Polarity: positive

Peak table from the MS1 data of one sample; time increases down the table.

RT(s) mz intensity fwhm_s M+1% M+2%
251 635.077 3.5e4 2 - -
251 770.681 3.5e4 1 - -
251 550.921 2.9e4 2 - -
251 557.322 2.8e4 3 - -
251 959.831 2.8e4 2 - -
251 554.471 2.8e4 2 - -
251 636.574 2.8e4 1 - -
251 641.373 2.2e4 2 - -
251 563.063 5.8e4 2 - -
251 562.496 5.7e4 3 - -
251 770.480 5.5e4 2 - -
251 563.204 5.1e4 2 - -
251 780.281 5.0e4 3 - -
251 779.288 4.9e4 3 - -
251 779.083 4.5e4 2 - -
251 652.740 4.5e4 3 - -
251 647.378 4.3e4 2 - -
251 563.769 4.2e4 3 - -
251 557.473 4.1e4 2 - -
251 643.727 3.9e4 2 - -
251 650.226 3.9e4 3 - -
251 656.740 3.8e4 2 68 -
251 652.084 3.7e4 2 152 -
251 559.916 3.6e4 1 - -
251 561.789 3.4e4 2 - -
251 772.470 3.4e4 2 - -
251 650.379 3.4e4 2 - -
251 562.209 3.4e4 2 - -
251 561.935 3.2e4 2 - -
251 657.381 3.1e4 2 - -
251 781.272 3.1e4 2 - -
251 648.378 3.1e4 3 108 -
251 779.878 3.0e4 2 - -
251 969.599 3.0e4 2 - -
251 563.490 2.9e4 2 - -
251 969.349 2.9e4 2 - -
251 562.783 2.9e4 2 - -
251 970.586 2.8e4 2 - -
251 568.234 2.5e4 2 - -
251 565.782 2.4e4 2 - -
251 649.879 2.3e4 2 - -
251 564.475 2.1e4 1 - -
251 659.590 6.1e4 2 56 -
251 569.351 6.0e4 2 44 -
251 652.908 6.0e4 2 163 -
251 569.493 5.7e4 2 - -
251 568.937 4.6e4 2 - -
251 788.884 4.5e4 2 67 -
251 562.640 4.4e4 2 - -
251 572.485 4.2e4 2 53 -
251 788.092 4.2e4 2 - -
251 572.642 4.2e4 2 - -
251 569.209 4.0e4 2 - -
251 562.920 4.0e4 2 - -
251 654.728 4.0e4 1 52 -
251 659.914 3.9e4 2 169 -
251 568.088 3.8e4 2 - -
251 568.498 3.8e4 2 - -
251 649.734 3.7e4 2 - -
251 661.070 3.5e4 2 155 -
251 570.061 3.3e4 2 - -
251 779.487 3.3e4 2 - -
251 980.608 3.1e4 2 - -
251 788.683 3.0e4 2 - -
251 559.780 3.0e4 2 - -
251 970.840 3.0e4 1 - -
251 657.569 2.9e4 2 - -
251 789.282 2.8e4 2 - -
251 569.774 2.8e4 2 - -
251 560.625 2.6e4 2 - -
251 797.096 2.4e4 2 - -
251 658.383 2.4e4 2 - -
251 657.093 2.2e4 2 - -
251 980.863 2.1e4 2 - -
251 574.240 2.1e4 2 - -
251 790.276 2.0e4 2 - -
251 661.886 2.0e4 1 - -
251 670.391 1.6e4 3 - -
252 575.788 5.7e4 2 - -
252 789.087 4.9e4 2 - -
252 574.790 4.7e4 3 - -
252 569.639 4.4e4 3 - -
252 797.889 4.2e4 2 - -
252 578.789 4.2e4 2 - -
252 575.219 4.2e4 2 - -
252 575.927 4.1e4 2 - -
252 580.660 4.0e4 2 - -
252 576.487 3.8e4 2 - -
252 797.692 3.7e4 2 - -
252 796.898 3.7e4 2 - -
252 787.891 3.7e4 2 - -
252 796.699 3.4e4 2 - -
252 567.937 3.4e4 2 - -
252 572.785 3.3e4 2 - -
252 582.352 3.2e4 3 - -
252 576.350 3.2e4 2 - -
252 664.244 3.1e4 2 80 -
252 570.205 3.1e4 2 - -
252 571.938 2.9e4 2 - -
252 992.601 2.9e4 2 - -
252 666.751 2.8e4 2 - -
252 806.494 2.8e4 2 - -
252 662.232 2.8e4 2 - -
252 797.493 2.7e4 2 - -
252 571.788 2.7e4 2 - -
252 798.089 2.7e4 2 - -
252 991.361 2.6e4 2 - -
252 671.746 2.6e4 2 93 -
252 981.849 2.5e4 2 - -
252 578.484 2.4e4 2 - -
252 669.248 2.4e4 2 - -
252 658.733 2.1e4 1 - -
252 805.901 2.0e4 2 - -
252 585.487 2.0e4 2 - -
252 574.368 2.0e4 3 - -
252 584.338 1.8e4 2 - -
252 575.642 6.1e4 2 - -
252 582.073 6.0e4 2 - -
252 581.927 5.9e4 2 - -
252 581.223 5.5e4 2 - -
252 675.088 5.5e4 1 67 -
252 575.074 5.4e4 2 - -
252 581.506 4.8e4 2 - -
252 674.260 4.7e4 2 91 -
252 588.509 4.1e4 2 - -
252 575.496 4.0e4 2 - -
252 676.248 4.0e4 2 69 -
252 582.637 4.0e4 3 - -
252 668.079 4.0e4 3 85 -
252 682.254 4.0e4 2 111 -
252 580.798 3.7e4 2 - -
252 666.918 3.7e4 2 121 -
252 681.603 3.6e4 2 67 -
252 576.635 3.5e4 2 - -
252 806.692 3.4e4 2 - -
252 580.512 3.2e4 2 - -
252 805.704 3.0e4 2 - -
252 579.636 2.9e4 1 - -
252 582.359 2.9e4 4 - -
252 585.071 2.8e4 2 - -
252 579.489 2.7e4 2 - -
252 674.103 2.7e4 2 150 -
252 686.260 2.7e4 2 - -
252 992.856 2.5e4 2 - -
252 678.922 2.3e4 2 - -
252 814.503 2.3e4 2 - -
252 576.212 2.2e4 2 - -
252 589.342 2.1e4 2 - -
252 584.485 2.0e4 2 - -
252 578.091 1.9e4 1 - -
252 678.754 1.9e4 2 - -
252 680.399 1.9e4 2 - -
252 811.495 1.5e4 2 - -
252 587.507 5.5e4 2 - -
252 588.359 5.4e4 2 - -
252 581.363 5.4e4 2 - -
252 682.416 5.4e4 3 81 -
252 594.648 5.3e4 2 - -
252 588.219 5.2e4 2 - -
252 587.800 5.1e4 3 - -
252 681.763 4.6e4 2 - -
252 689.757 4.5e4 2 46 -
252 683.255 4.4e4 2 - -
252 581.791 4.3e4 2 - -
252 674.921 4.1e4 2 152 -
252 586.949 4.0e4 2 - -
252 586.802 3.8e4 2 - -
252 587.367 3.6e4 1 - -
252 588.796 3.5e4 2 - -
252 582.783 3.5e4 2 - -
252 591.493 3.4e4 2 - -
252 588.924 3.4e4 2 - -
252 593.100 3.3e4 3 - -
252 587.946 3.3e4 2 - -
252 590.800 3.2e4 2 54 -
252 587.095 3.0e4 2 - -
252 581.649 2.9e4 2 - -
252 815.499 2.9e4 2 - -
252 815.300 2.7e4 2 - -
252 585.216 2.7e4 1 - -
252 675.600 2.7e4 2 - -
252 805.502 2.6e4 2 - -
252 584.944 2.6e4 2 - -
252 595.358 2.6e4 3 - -
252 806.296 2.5e4 2 - -
252 590.647 2.4e4 2 - -
252 824.104 2.3e4 2 - -
252 814.311 2.3e4 2 - -
252 592.953 2.3e4 2 - -
252 580.944 2.2e4 2 - -
252 593.373 2.2e4 3 - -
252 824.497 2.2e4 2 61 -
252 679.752 2.0e4 2 - -
252 596.497 1.8e4 2 - -
252 692.404 1.8e4 2 - -
252 583.489 1.8e4 2 - -
252 596.954 1.8e4 2 - -
252 597.937 1.8e4 2 - -
252 597.347 1.6e4 2 - -
252 815.098 1.6e4 1 - -
252 686.901 1.6e4 2 - -
252 683.900 1.6e4 2 - -
253 593.951 5.7e4 2 - -
253 594.510 5.4e4 2 - -
253 593.801 5.4e4 3 - -
253 600.942 4.3e4 2 - -
253 594.799 4.1e4 2 - -
253 689.925 4.1e4 2 43 -
253 593.652 3.6e4 2 - -
253 697.096 3.5e4 2 71 -
253 690.759 3.3e4 2 - -
253 690.585 3.1e4 2 - -
253 593.249 2.7e4 2 - -
253 606.373 2.7e4 3 - -
253 601.349 2.6e4 2 63 -
253 605.810 2.6e4 2 - -
253 697.928 2.5e4 2 82 -
253 823.308 2.5e4 1 - -
253 688.929 2.4e4 2 104 -
253 595.219 2.3e4 2 - -
253 597.497 2.1e4 2 - -
253 688.768 2.1e4 1 155 -
253 603.499 2.0e4 1 - -
253 590.954 2.0e4 1 - -
253 823.114 1.9e4 2 - -
253 693.766 1.8e4 2 - -
253 598.497 1.7e4 2 - -
253 832.321 1.6e4 1 - -
253 832.717 1.5e4 2 - -
253 607.503 1.5e4 2 - -
253 701.408 1.3e4 2 - -
253 600.102 4.2e4 2 - -
253 600.803 4.2e4 2 - -
253 600.232 3.9e4 2 - -
253 697.266 3.8e4 2 53 -
253 599.950 3.7e4 2 - -
253 600.373 3.3e4 2 - -
253 606.666 3.3e4 2 - -
253 607.088 3.1e4 2 - -
253 601.082 3.0e4 2 - -
253 600.653 2.9e4 1 - -
253 605.961 2.7e4 2 - -
253 605.667 2.5e4 2 - -
253 703.776 2.4e4 2 72 -
253 606.809 2.3e4 2 - -
253 599.378 2.1e4 1 - -
253 704.771 2.1e4 2 - -
253 831.917 1.9e4 2 - -
253 612.114 1.9e4 2 - -
253 607.796 1.8e4 2 - -
253 598.346 1.7e4 2 - -
253 610.355 1.7e4 2 - -
253 703.943 1.6e4 1 105 -
253 603.942 1.6e4 2 - -
253 696.768 1.6e4 2 - -
253 833.315 1.5e4 2 - -
253 607.937 1.4e4 2 - -
253 840.923 1.4e4 2 - -
253 598.649 1.3e4 1 - -
253 841.125 1.2e4 2 - -
253 471.186 1.2e4 3 - -
253 612.814 4.0e4 2 - -
253 606.521 3.9e4 2 - -
253 613.521 3.2e4 2 - -
253 607.227 3.2e4 2 - -
253 612.961 2.7e4 2 - -
253 607.371 2.6e4 2 - -
253 613.375 2.5e4 2 - -
253 619.101 2.4e4 2 - -
253 613.663 2.2e4 2 - -
253 607.652 2.2e4 2 - -
253 711.773 2.2e4 2 79 -
253 705.430 2.1e4 2 - -
253 719.280 2.0e4 2 - -
253 609.653 1.7e4 2 - -
253 625.543 1.6e4 2 - -
253 712.764 1.6e4 2 - -
253 613.235 1.6e4 2 - -
253 616.658 1.5e4 1 - -
253 711.124 1.5e4 2 - -
253 611.812 1.3e4 1 - -
253 620.364 1.3e4 2 - -
253 718.286 1.2e4 2 - -
253 710.944 1.2e4 2 - -
253 617.356 1.1e4 2 - -
254 612.664 3.3e4 2 - -
254 618.967 2.5e4 2 - -
254 619.815 2.5e4 2 - -
254 625.390 2.0e4 2 - -
254 618.816 2.0e4 2 - -
254 631.679 2.0e4 2 - -
254 612.262 1.7e4 2 - -
254 619.518 1.6e4 2 - -
254 626.098 1.6e4 2 - -
254 624.681 1.6e4 2 - -
254 624.826 1.5e4 2 - -
254 718.453 1.3e4 2 - -
254 720.103 1.2e4 2 - -
254 620.095 1.2e4 1 - -
254 859.322 1.2e4 1 - -
254 626.366 1.1e4 2 - -
254 632.386 1.1e4 2 - -
254 620.663 9.5e3 2 - -
254 725.633 8.1e3 2 - -
254 619.671 2.1e4 2 - -
254 625.952 1.9e4 2 - -
254 631.823 1.7e4 2 - -
254 726.448 1.5e4 2 92 -
254 632.244 1.5e4 2 - -
254 625.819 1.5e4 2 - -
254 719.111 1.4e4 2 - -
254 626.812 1.3e4 1 - -
254 625.119 1.3e4 2 - -
254 624.539 1.2e4 2 - -
254 631.391 1.0e4 2 - -
254 725.953 8.8e3 1 - -
254 625.246 1.7e4 2 - -
254 637.827 1.6e4 2 59 -
254 733.787 1.5e4 1 - -
254 630.975 1.1e4 2 - -
254 644.397 9.2e3 2 - -
254 741.123 7.2e3 2 - -
254 732.960 7.1e3 2 - -
254 637.129 9.6e3 2 - -
254 255.942 9.5e3 2 - -
254 643.977 6.8e3 1 - -
254 644.685 6.4e3 1 - -
254 650.403 5.9e3 2 - -
255 758.568 5.8e3 29 - -
255 455.288 1.2e4 2 - -
256 851.867 6.8e3 4 - -
256 479.143 2.9e4 3 20 -
256 929.136 9.9e3 4 - -
256 470.135 5.7e3 2 - -
256 472.132 5.1e3 2 - -
257 481.142 3.2e4 3 19 10
257 439.163 5.5e3 3 - -
257 202.216 1.0e4 2 - -
257 429.238 7.2e3 2 - -
257 398.340 6.0e3 2 - -
258 290.073 8.5e3 4 - -
259 255.942 9.4e3 2 - -
259 353.230 9.0e3 3 - -
259 369.196 5.2e3 3 - -
259 261.110 4.5e4 3 - -
260 113.963 1.4e4 90 - -
260 262.236 1.3e4 2 - -
261 199.183 2.4e4 3 12 -
261 255.945 1.0e4 4 - -
262 558.362 4.0e4 2 28 -
262 738.442 6.4e3 2 - -
263 412.285 3.6e4 2 26 -
263 430.295 2.5e4 2 26 8
263 504.262 1.3e4 2 26 -
263 488.294 1.1e4 2 28 -
263 252.633 1.8e4 3 - -
263 414.298 6.5e3 3 - -
263 236.999 5.4e3 9 - -
264 255.942 9.9e3 2 - -
264 246.151 1.8e4 4 - -
266 218.151 5.2e3 5 - -
266 239.966 7.7e3 15 - -
267 160.986 8.4e3 106 - -
271 279.094 5.5e4 1 - -
271 298.042 4.3e4 2 - -
271 241.978 2.2e4 2 - -
271 316.054 1.6e4 1 - -
271 188.918 1.5e4 1 - -
271 318.876 1.4e4 2 - -
271 101.950 1.0e4 95 - -
271 273.955 6.7e3 5 - -
271 229.142 5.1e3 4 - -
272 255.942 1.2e4 8 - -
274 255.945 1.1e4 3 - -
274 557.219 9.0e3 3 32 -
274 141.958 5.0e3 29 - -
274 143.996 3.0e4 107 - -
274 128.018 1.0e4 106 - -
276 287.173 8.0e3 2 - -
277 236.999 5.8e3 19 - -
277 367.136 5.8e3 3 - -
278 218.151 6.0e3 3 - -
279 250.177 1.6e4 7 - -
279 82.014 6.4e3 122 - -
280 279.092 1.2e4 5 - -
280 301.073 5.0e3 71 - -
282 97.991 4.3e4 107 - -
282 271.188 1.1e4 3 - -
283 225.195 4.5e4 2 - -
283 223.063 1.5e4 3 20 -
283 325.025 6.8e3 3 23 -
284 292.150 2.0e4 3 - -
285 156.040 9.7e3 123 17 -
285 165.046 6.6e3 106 - -
286 128.950 1.6e4 108 - -
286 147.035 5.2e3 106 - -
286 218.151 5.4e3 2 - -
288 255.942 1.2e4 15 - -
288 369.105 9.5e3 3 17 -
290 373.271 1.0e4 3 25 -
